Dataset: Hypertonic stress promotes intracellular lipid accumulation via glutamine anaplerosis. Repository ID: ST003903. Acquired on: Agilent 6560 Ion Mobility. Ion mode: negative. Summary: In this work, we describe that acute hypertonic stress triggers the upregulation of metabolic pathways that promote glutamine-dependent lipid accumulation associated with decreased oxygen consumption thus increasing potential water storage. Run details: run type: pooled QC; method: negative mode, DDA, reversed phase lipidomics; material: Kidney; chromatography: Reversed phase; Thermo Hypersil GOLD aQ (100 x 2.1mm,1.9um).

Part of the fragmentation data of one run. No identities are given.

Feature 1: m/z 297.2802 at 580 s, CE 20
155.154  32,
155.192  3,
193.002  11,
235.741  2,
297.281  100

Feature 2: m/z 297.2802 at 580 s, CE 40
152.990  100

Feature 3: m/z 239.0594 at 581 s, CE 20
112.058  5,
121.920  5,
128.999  74,
135.078  100,
141.071  8,
168.132  6,
185.860  6,
200.140  5,
202.904  12,
206.855  5,
219.195  6,
222.989  6,
223.790  11,
231.083  5

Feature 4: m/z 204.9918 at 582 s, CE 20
114.099  5,
116.995  100,
126.030  6,
128.852  6,
133.836  7,
154.858  15,
164.795  5,
171.034  4,
197.889  10

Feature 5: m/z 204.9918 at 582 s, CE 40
108.060  29,
115.085  100,
120.919  67,
123.131  46,
133.820  67,
135.034  38,
135.819  59,
142.823  42,
148.009  59,
155.144  29,
158.943  67,
163.152  39,
172.954  34,
185.193  50

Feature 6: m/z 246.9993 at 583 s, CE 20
111.900  5,
135.021  12,
143.016  31,
166.998  45,
178.991  100,
198.983  31,
206.988  46,
210.199  6,
219.246  4,
222.180  5

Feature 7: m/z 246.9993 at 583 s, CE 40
101.990  56,
103.000  11,
128.994  46,
134.868  5,
140.994  43,
154.992  100,
179.225  64,
184.885  15,
190.112  5,
201.056  6,
205.901  20,
206.101  11,
235.960  8,
239.993  15

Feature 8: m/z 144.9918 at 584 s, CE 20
106.921  46,
113.889  40,
117.984  100,
118.875  34,
119.099  40,
138.879  46,
142.188  34,
143.131  28

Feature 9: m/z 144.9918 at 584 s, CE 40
111.052  100,
116.869  75,
117.982  88,
122.073  62,
123.974  63,
132.069  62,
135.835  63,
137.065  100

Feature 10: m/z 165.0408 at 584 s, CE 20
116.996  100,
121.946  13,
148.005  6,
153.990  6

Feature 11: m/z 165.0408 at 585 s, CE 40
105.964  94,
109.890  29,
115.010  59,
116.000  65,
123.899  53,
138.167  47,
146.124  29,
155.083  65,
158.194  47,
163.019  100

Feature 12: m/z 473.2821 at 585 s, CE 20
190.992  22,
205.161  20,
223.968  11,
235.014  12,
277.980  17,
285.209  8,
326.990  15,
328.984  14,
330.016  9,
353.008  8,
374.013  10,
413.008  7,
432.987  10,
473.283  100

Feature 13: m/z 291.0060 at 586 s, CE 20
112.873  29,
135.004  41,
166.992  70,
178.988  100,
186.996  74,
204.253  11,
204.990  16,
214.770  10,
222.983  54,
231.004  28,
247.002  22,
250.991  45,
251.823  11,
277.019  10

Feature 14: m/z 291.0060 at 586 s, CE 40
110.960  8,
116.996  100,
117.978  28,
126.961  7,
157.801  7,
182.050  8,
188.180  6,
191.837  11,
196.074  5,
197.010  6,
206.815  7,
236.211  5,
244.756  5,
262.973  6

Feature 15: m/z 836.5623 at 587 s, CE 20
255.234  91,
279.235  20,
295.227  100,
317.186  27,
391.017  22,
391.222  17,
397.035  16,
454.007  19,
470.988  17,
524.017  19,
559.718  17,
758.534  99,
776.545  85,
836.567  34

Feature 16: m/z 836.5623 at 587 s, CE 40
180.007  19,
222.048  20,
247.014  23,
255.234  92,
295.228  100,
297.242  15,
300.992  14,
316.970  17,
329.000  19,
348.094  15,
408.997  15,
462.297  13,
515.853  16,
532.979  21

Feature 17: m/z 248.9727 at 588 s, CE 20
112.176  3,
116.750  2,
198.854  2,
215.540  7,
239.729  2,
242.607  5,
248.974  100

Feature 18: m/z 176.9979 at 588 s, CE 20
101.923  14,
104.114  18,
109.937  37,
111.962  14,
118.116  18,
137.126  100,
139.067  12,
151.143  13,
153.120  27,
157.906  20,
162.208  31,
165.792  33,
166.922  14,
174.145  37

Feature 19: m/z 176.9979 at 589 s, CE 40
101.877  39,
102.092  55,
103.863  44,
104.868  34,
117.993  78,
118.069  47,
121.912  39,
128.013  33,
129.073  100,
130.837  83,
139.182  67,
147.882  44,
148.924  28,
151.896  44

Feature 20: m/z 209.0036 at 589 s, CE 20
103.036  5,
110.916  6,
119.049  6,
128.888  5,
129.904  5,
140.993  10,
142.994  83,
150.012  100,
152.140  6,
157.012  5,
164.956  4,
177.913  6,
187.024  5,
203.122  4

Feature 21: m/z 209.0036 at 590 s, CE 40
102.104  100,
107.909  7,
124.055  6,
127.082  4,
185.169  18,
206.990  4

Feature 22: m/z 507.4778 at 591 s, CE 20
180.983  6,
225.014  12,
228.991  14,
229.981  10,
255.007  4,
265.004  15,
284.980  9,
300.996  10,
312.989  5,
317.998  8,
318.982  13,
366.983  14,
437.008  5,
507.478  100

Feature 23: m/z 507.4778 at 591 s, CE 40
118.995  22,
210.996  10,
254.190  6,
254.987  36,
256.999  27,
264.938  7,
290.981  28,
302.987  12,
338.989  25,
343.041  27,
346.990  25,
445.443  28,
479.671  15,
507.480  100

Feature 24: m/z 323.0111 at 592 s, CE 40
128.955  59,
147.861  39,
173.952  53,
177.899  39,
188.195  36,
191.775  28,
219.932  100,
224.071  28,
255.017  31,
269.913  34,
272.719  45,
280.164  34,
291.140  28,
291.781  84

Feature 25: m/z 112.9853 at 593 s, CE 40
102.965  71,
104.473  100

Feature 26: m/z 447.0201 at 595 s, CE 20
111.004  37,
155.009  31,
164.995  46,
223.017  26,
260.011  46,
260.992  32,
283.002  85,
296.995  29,
303.001  100,
318.976  42,
347.984  27,
383.013  97,
383.987  58,
427.002  98

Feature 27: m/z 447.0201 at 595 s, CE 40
126.027  98,
178.988  46,
197.001  39,
214.991  70,
222.997  19,
234.996  73,
237.013  39,
241.882  27,
242.988  100,
252.988  50,
255.002  100,
297.337  18,
304.972  59,
368.999  38

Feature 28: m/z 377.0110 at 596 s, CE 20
118.991  66,
159.001  61,
160.995  20,
176.998  58,
185.000  41,
199.085  29,
229.005  20,
229.977  59,
240.032  58,
273.012  68,
286.997  26,
288.992  74,
296.977  100,
317.004  35

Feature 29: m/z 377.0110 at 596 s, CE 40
117.085  37,
129.904  10,
130.956  18,
164.995  31,
173.018  9,
177.230  19,
183.003  18,
185.001  100,
194.204  14,
201.890  13,
240.993  71,
301.705  11,
320.728  16,
349.114  30

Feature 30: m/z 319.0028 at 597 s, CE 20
116.990  37,
191.096  7,
194.986  87,
198.997  53,
199.853  8,
204.908  17,
217.161  35,
220.253  11,
230.989  53,
232.064  6,
232.984  27,
242.999  59,
243.027  6,
278.993  100

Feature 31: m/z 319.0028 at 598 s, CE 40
112.985  91,
113.091  9,
129.085  11,
146.949  8,
164.986  60,
171.026  47,
174.958  7,
180.987  100,
198.241  7,
203.762  25,
205.009  11,
211.077  8,
280.939  12,
313.220  10

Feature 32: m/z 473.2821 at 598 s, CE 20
112.984  20,
140.998  15,
213.147  7,
269.004  5,
290.008  9,
301.988  5,
328.974  11,
329.889  2,
346.992  5,
352.995  8,
372.958  3,
413.998  3,
452.997  13,
473.282  100

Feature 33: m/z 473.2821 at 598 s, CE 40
111.034  22,
165.017  22,
197.003  30,
205.160  54,
217.049  12,
250.994  29,
251.078  12,
254.005  26,
275.009  18,
327.999  20,
443.225  7,
457.253  13,
458.259  6,
473.281  100

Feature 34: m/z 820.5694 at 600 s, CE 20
112.985  25,
116.997  18,
163.015  28,
255.231  49,
297.243  37,
447.007  19,
557.064  19,
561.013  19,
645.100  20,
655.021  18,
697.026  18,
760.549  100,
761.548  41,
820.561  33

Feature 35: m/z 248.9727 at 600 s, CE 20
101.927  4,
115.096  2,
143.156  1,
158.978  3,
232.846  2,
248.972  100

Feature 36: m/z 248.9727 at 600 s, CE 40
122.588  17,
122.754  16,
181.614  9,
186.615  7,
207.146  100,
223.171  5

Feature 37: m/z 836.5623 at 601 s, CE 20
129.018  26,
152.940  23,
255.230  70,
295.230  61,
296.229  27,
502.006  24,
653.000  23,
672.838  44,
692.060  42,
758.533  25,
773.460  23,
776.546  100,
777.547  36,
816.994  30

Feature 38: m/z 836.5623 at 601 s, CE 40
134.984  17,
155.110  14,
155.144  22,
183.102  42,
255.234  100,
256.238  21,
295.226  57,
297.242  17,
415.034  18,
461.997  14,
462.986  16,
466.974  15,
482.984  15,
524.971  22

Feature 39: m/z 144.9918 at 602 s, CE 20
101.110  100,
110.123  18,
110.905  15,
127.153  41,
128.990  15,
140.050  36

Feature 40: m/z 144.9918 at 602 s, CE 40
104.580  38,
107.863  32,
113.624  34,
122.562  56,
130.003  43,
131.721  24,
131.881  100,
135.317  33,
140.450  29,
141.298  43,
142.418  29

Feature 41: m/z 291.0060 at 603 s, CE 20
179.075  6,
191.813  6,
194.078  4,
204.989  31,
209.002  24,
220.215  4,
223.041  15,
238.016  64,
246.287  5,
271.019  100,
271.084  5,
283.966  5

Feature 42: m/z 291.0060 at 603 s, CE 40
116.993  70,
132.153  7,
140.994  44,
142.992  100,
143.993  8,
150.142  47,
159.180  8,
175.075  64,
210.129  17,
210.219  9,
210.976  14,
231.014  28,
261.329  8,
276.152  12

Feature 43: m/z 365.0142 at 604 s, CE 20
105.918  8,
146.999  38,
151.978  7,
188.777  8,
206.935  9,
207.993  60,
220.998  18,
240.854  28,
256.981  100,
257.041  11,
278.988  35,
324.989  96,
362.755  7,
365.010  36

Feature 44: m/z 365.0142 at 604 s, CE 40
104.994  38,
140.992  38,
146.983  68,
150.997  67,
153.012  54,
190.992  100,
196.008  30,
200.993  86,
228.986  38,
240.981  64,
260.986  14,
264.991  20,
284.975  29,
323.652  14

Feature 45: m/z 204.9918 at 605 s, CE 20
110.123  23,
116.923  35,
118.958  16,
138.077  15,
138.993  31,
142.943  19,
148.920  21,
150.844  19,
156.992  100,
158.798  12,
174.113  15,
186.059  67,
193.169  16,
201.164  15

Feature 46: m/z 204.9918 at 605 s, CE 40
114.998  100,
115.029  5,
122.850  4,
138.913  5,
149.112  12,
153.164  5,
175.985  9,
190.204  4

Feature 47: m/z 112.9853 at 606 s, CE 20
110.192  100

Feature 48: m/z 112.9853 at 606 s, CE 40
101.345  83,
104.697  100

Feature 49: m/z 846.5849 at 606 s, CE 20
112.985  11,
281.251  35,
295.225  15,
297.245  54,
323.254  18,
335.072  20,
450.028  13,
486.026  12,
584.048  12,
594.998  15,
652.964  18,
778.494  13,
786.565  100,
786.623  11

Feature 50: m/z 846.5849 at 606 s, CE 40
224.067  48,
234.015  23,
237.051  17,
266.973  11,
281.250  81,
283.259  20,
295.047  12,
295.222  18,
297.242  100,
373.006  10,
410.828  18,
485.185  18,
504.305  10,
512.385  25

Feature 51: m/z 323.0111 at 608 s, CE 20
112.042  22,
154.994  45,
171.007  66,
178.991  100,
187.000  39,
193.962  11,
198.994  53,
214.989  12,
215.127  14,
216.988  29,
218.984  25,
234.995  15,
242.986  32,
279.235  21

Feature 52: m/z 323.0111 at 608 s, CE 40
123.151  8,
134.042  18,
137.122  8,
140.994  100,
144.854  11,
178.992  80,
182.792  10,
184.857  14,
194.039  7,
206.181  7,
212.828  11,
242.989  55,
243.024  68,
258.208  11

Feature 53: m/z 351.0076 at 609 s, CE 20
170.194  11,
170.789  22,
178.991  18,
181.002  74,
206.986  98,
219.035  20,
242.987  96,
262.996  31,
266.870  100,
290.988  61,
293.208  12,
305.965  28,
307.098  15,
340.898  22

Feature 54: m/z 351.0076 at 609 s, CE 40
128.127  8,
136.085  18,
140.993  16,
152.995  22,
154.992  9,
174.999  100,
178.991  59,
202.995  42,
226.110  6,
249.896  7,
257.825  8,
282.249  7,
302.980  14,
323.281  21

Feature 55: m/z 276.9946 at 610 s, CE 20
118.012  9,
126.046  8,
146.150  8,
176.993  79,
181.919  12,
213.087  16,
216.983  82,
228.984  100,
232.056  24,
234.238  9,
235.848  9,
236.998  29,
239.735  10,
254.317  12

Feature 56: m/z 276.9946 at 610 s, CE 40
116.996  60,
119.011  84,
123.958  5,
145.986  10,
148.013  8,
158.908  34,
176.983  100,
177.047  6,
188.830  54,
197.801  11,
216.015  5,
253.946  6,
255.717  6,
273.793  14

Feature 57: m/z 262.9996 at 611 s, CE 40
104.953  5,
116.992  69,
124.990  5,
127.051  9,
141.865  5,
146.175  4,
152.059  5,
152.997  100,
174.958  4,
180.149  7,
185.041  4,
205.139  4,
250.050  5,
252.828  5

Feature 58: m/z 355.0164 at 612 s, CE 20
101.063  100,
174.981  83,
190.992  8,
201.076  13,
249.011  58,
249.039  10,
250.993  44,
251.013  25,
281.244  85,
281.277  9,
293.287  65,
294.977  35,
295.332  17,
315.828  7

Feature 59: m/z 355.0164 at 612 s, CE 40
108.988  87,
111.983  13,
115.000  86,
140.997  43,
158.002  11,
176.012  77,
191.045  21,
202.995  100,
205.006  44,
205.034  6,
218.218  5,
227.870  5,
280.712  17,
293.042  32

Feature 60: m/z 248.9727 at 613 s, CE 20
156.194  4,
167.003  2,
173.801  2,
214.872  4,
245.246  1,
248.972  100

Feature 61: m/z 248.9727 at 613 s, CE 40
122.156  29,
134.654  5,
144.984  100,
154.991  75,
236.574  5

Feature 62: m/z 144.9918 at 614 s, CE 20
103.032  35,
104.047  66,
116.923  84,
117.156  100,
118.156  42,
122.092  49,
124.134  99,
124.869  42,
125.130  51,
138.109  49

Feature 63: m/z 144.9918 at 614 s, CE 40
103.095  50,
105.978  58,
112.070  44,
114.039  92,
118.001  68,
125.045  42,
129.944  100,
136.869  67

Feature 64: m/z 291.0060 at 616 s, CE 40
102.943  5,
105.085  6,
116.995  100,
123.023  95,
128.996  57,
129.046  11,
147.995  22,
164.997  58,
166.989  70,
172.900  7,
237.286  7,
260.778  6,
270.124  6,
286.137  18

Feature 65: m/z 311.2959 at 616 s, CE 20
110.022  17,
110.043  2,
111.078  17,
159.132  2,
163.112  6,
163.130  2,
168.990  7,
183.010  30,
184.017  11,
202.991  15,
230.988  19,
244.202  5,
246.999  5,
311.297  100

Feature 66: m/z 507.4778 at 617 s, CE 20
126.998  8,
271.005  9,
293.002  11,
303.024  12,
305.005  14,
318.996  13,
332.991  9,
340.018  8,
342.975  15,
377.002  9,
378.014  9,
406.008  8,
472.227  9,
507.479  100

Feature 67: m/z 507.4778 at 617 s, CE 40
127.038  24,
202.989  15,
204.030  10,
255.006  22,
263.035  16,
264.986  24,
292.987  23,
310.274  11,
324.959  15,
338.988  26,
341.014  14,
366.998  22,
447.005  26,
507.481  100

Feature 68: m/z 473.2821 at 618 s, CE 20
125.003  8,
152.053  9,
164.914  8,
265.018  10,
282.999  6,
287.983  13,
289.010  25,
320.019  17,
320.991  8,
349.066  7,
381.037  6,
396.025  8,
453.051  11,
473.282  100

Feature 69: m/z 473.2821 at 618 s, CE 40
123.024  39,
190.987  35,
205.165  59,
214.989  43,
221.000  43,
268.993  25,
270.999  27,
309.314  35,
317.253  36,
324.992  31,
372.985  28,
429.218  40,
457.253  59,
473.280  100

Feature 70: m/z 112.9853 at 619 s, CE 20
113.301  100

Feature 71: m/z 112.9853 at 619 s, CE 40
107.807  100

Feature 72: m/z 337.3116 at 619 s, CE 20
104.957  8,
114.024  5,
119.057  7,
121.062  100,
139.880  25,
140.996  50,
144.862  5,
274.266  5,
275.712  15,
290.976  64,
303.707  6,
316.051  5,
316.980  69,
320.342  12

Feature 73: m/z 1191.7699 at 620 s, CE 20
113.063  17,
243.801  12,
289.179  12,
383.002  8,
423.005  9,
531.821  8,
607.397  9,
660.920  8,
813.023  9,
871.362  12,
915.597  100,
969.608  44,
970.620  11,
1174.147  10

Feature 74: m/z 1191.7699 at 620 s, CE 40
205.159  28,
324.985  35,
377.988  24,
534.272  40,
607.403  34,
697.429  40,
706.004  25,
751.444  41,
774.027  22,
915.600  63,
936.024  29,
969.606  100,
1028.008  25,
1055.761  31

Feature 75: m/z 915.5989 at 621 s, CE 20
166.011  70,
229.006  46,
318.332  69,
339.009  80,
425.236  100,
499.024  37,
562.051  51,
587.030  40,
614.978  50,
665.021  53,
671.978  53,
727.998  66,
764.056  43,
898.066  38

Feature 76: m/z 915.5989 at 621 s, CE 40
245.021  100,
255.014  65,
277.181  66,
347.229  76,
389.238  37,
499.990  32,
504.992  43,
512.991  44,
590.990  55,
593.307  52,
606.008  81,
607.398  74,
747.042  39,
751.997  60

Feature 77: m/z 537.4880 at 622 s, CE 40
139.006  30,
182.987  34,
224.998  36,
226.017  17,
226.995  25,
252.006  20,
273.018  22,
352.971  22,
377.030  17,
475.488  77,
476.487  17,
493.500  17,
519.475  100,
537.491  67

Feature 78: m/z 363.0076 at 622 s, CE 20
181.896  4,
205.949  6,
215.015  41,
218.985  44,
234.999  100,
252.001  24,
274.993  36,
282.985  31,
283.029  45,
283.907  6,
297.099  18,
312.988  20,
341.701  6,
354.003  19

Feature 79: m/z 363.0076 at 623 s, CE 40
136.983  40,
140.997  8,
151.121  14,
175.017  63,
184.985  51,
191.012  32,
202.985  32,
211.001  84,
218.986  100,
236.021  24,
245.290  12,
276.198  6,
303.253  7,
344.877  24

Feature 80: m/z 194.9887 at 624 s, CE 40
101.902  7,
108.950  6,
136.179  4,
141.822  7,
158.203  8,
171.093  6,
174.962  6,
178.791  5,
178.851  10,
181.816  5,
187.792  100,
188.911  4,
188.935  4

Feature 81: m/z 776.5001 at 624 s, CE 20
231.013  4,
256.236  8,
283.078  3,
312.267  4,
327.228  5,
337.000  4,
415.005  7,
517.001  4,
571.991  4,
586.029  4,
621.076  4,
630.988  4,
717.519  4,
776.499  100

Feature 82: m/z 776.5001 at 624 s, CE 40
217.990  7,
226.980  8,
230.999  10,
242.982  9,
264.984  5,
267.020  5,
276.998  7,
339.129  6,
368.005  5,
420.001  6,
422.013  7,
452.995  5,
616.010  5,
776.496  100

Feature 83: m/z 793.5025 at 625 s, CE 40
115.074  37,
152.996  40,
175.014  35,
253.218  100,
279.234  35,
283.264  35,
302.978  43,
303.232  91,
389.013  36,
397.160  34,
431.980  36,
438.985  42,
471.976  44,
499.967  48

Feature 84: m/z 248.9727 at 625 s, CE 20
125.967  1,
139.034  1,
140.994  15,
248.973  100

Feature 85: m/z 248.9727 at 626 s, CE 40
104.996  100,
161.885  7,
185.870  18,
211.896  26,
218.771  8,
248.976  7

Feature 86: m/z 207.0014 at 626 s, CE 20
104.025  9,
104.075  9,
114.151  9,
116.986  100,
118.009  10,
120.007  7,
138.068  14,
150.968  14,
157.169  6,
173.224  6,
182.868  7,
198.124  5,
200.037  7,
205.029  23

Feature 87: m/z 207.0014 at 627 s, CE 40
101.026  57,
106.860  78,
107.068  67,
113.898  57,
117.096  71,
129.841  86,
132.085  50,
144.118  64,
152.993  43,
171.854  43,
180.926  100,
193.855  64,
200.140  50,
204.879  57

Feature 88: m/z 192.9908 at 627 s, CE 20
104.937  31,
106.893  23,
115.100  23,
124.846  46,
134.058  31,
136.825  61,
144.043  43,
144.187  42,
150.161  27,
163.108  35,
165.067  100,
166.854  34,
177.821  50,
189.183  25

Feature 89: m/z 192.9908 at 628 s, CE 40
102.998  100,
108.003  9,
108.988  7,
117.952  6,
122.959  4,
143.876  4,
158.798  5,
177.890  6,
179.061  5

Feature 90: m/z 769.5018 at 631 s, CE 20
211.001  15,
253.220  43,
277.218  27,
279.233  55,
302.982  18,
305.249  37,
394.997  16,
464.100  16,
480.984  15,
506.984  10,
592.991  10,
624.984  12,
729.004  11,
769.507  100

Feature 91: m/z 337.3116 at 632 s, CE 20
131.175  4,
154.991  26,
160.998  20,
173.005  15,
202.993  9,
222.997  22,
224.999  12,
230.025  15,
256.984  21,
259.136  4,
287.265  28,
297.295  8,
316.979  9,
337.309  100
